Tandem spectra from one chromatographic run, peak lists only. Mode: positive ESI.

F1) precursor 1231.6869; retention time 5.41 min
MINOR: 510.233 620.340 636.322 639.315 1229.630 | MAJOR: 619.341 635.318 641.332 1231.669

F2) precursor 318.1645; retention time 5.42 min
MINOR: 126.092 136.111 137.060 138.092 182.108 207.052 225.062 240.056 | MAJOR: 180.102 181.106 206.049 224.059 242.071

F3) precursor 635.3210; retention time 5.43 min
MINOR: 332.142 343.140 361.142 379.159 386.142 419.693 466.237 474.223 512.234 548.183 | MAJOR: 180.102 331.136 349.144 350.146 367.153 368.157 385.144 403.157 456.217 457.220 510.226 511.231

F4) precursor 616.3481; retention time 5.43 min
MINOR: 148.075 181.108 305.188 328.171 510.227 | MAJOR: 180.102 202.084 315.169 316.172 327.168

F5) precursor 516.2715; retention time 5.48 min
MINOR: 123.042 180.102 229.082 349.114 367.152 395.224 430.243 431.243 450.235 468.053 469.256 476.240 483.259 497.287 | MAJOR: 413.228 429.223 447.242 449.261 465.252 466.253 467.272 493.243

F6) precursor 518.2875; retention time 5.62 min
MINOR: 397.234 414.204 415.235 417.236 433.254 437.265 448.255 451.265 465.257 468.268 478.265 495.263 496.266 | MAJOR: 395.225 413.237 414.240 431.248 432.249 449.258 450.259 467.270

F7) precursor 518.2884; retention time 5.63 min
MINOR: 107.084 121.069 161.132 413.479 421.249 429.231 447.244 451.263 469.270 473.298 495.197 515.338 | MAJOR: 395.226 413.237 414.238 431.246 432.250 449.259 450.264 467.270 468.270 495.268

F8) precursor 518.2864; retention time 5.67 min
MINOR: 91.052 388.914 395.222 412.217 432.246 450.258 466.108 467.265 468.270 493.249 495.254 515.364 | MAJOR: 411.228 413.235 429.232 430.234 431.241 447.241 448.244 449.255 465.254 466.259

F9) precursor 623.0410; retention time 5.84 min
MINOR: 290.925 351.965 353.958 393.970 413.978 415.973 457.986 478.975 559.018 | MAJOR: 331.955 455.988 475.992 477.988 540.007 541.010 558.017 623.032

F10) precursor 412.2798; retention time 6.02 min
MINOR: 81.070 93.071 95.085 148.118 175.152 189.164 195.141 203.141 221.159 275.197 | MAJOR: 147.116 238.254 243.210 247.169 261.183 339.266 355.260 356.267 357.281 358.283 361.089 373.273

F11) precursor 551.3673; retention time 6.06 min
MINOR: 161.132 259.188 305.186 438.263 440.898 507.213 | MAJOR: 136.112 180.103 181.104 437.264

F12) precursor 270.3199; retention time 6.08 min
MINOR: 84.961 85.102 95.085 187.227 | MAJOR: 102.127 186.222 270.316

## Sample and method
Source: Homo sapiens
MS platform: maXis
Preparation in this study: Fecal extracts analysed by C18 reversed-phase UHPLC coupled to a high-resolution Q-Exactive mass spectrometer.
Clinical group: Crohn's disease
Material: feces
Dataset: IBD Severity Part 2 Human Samples
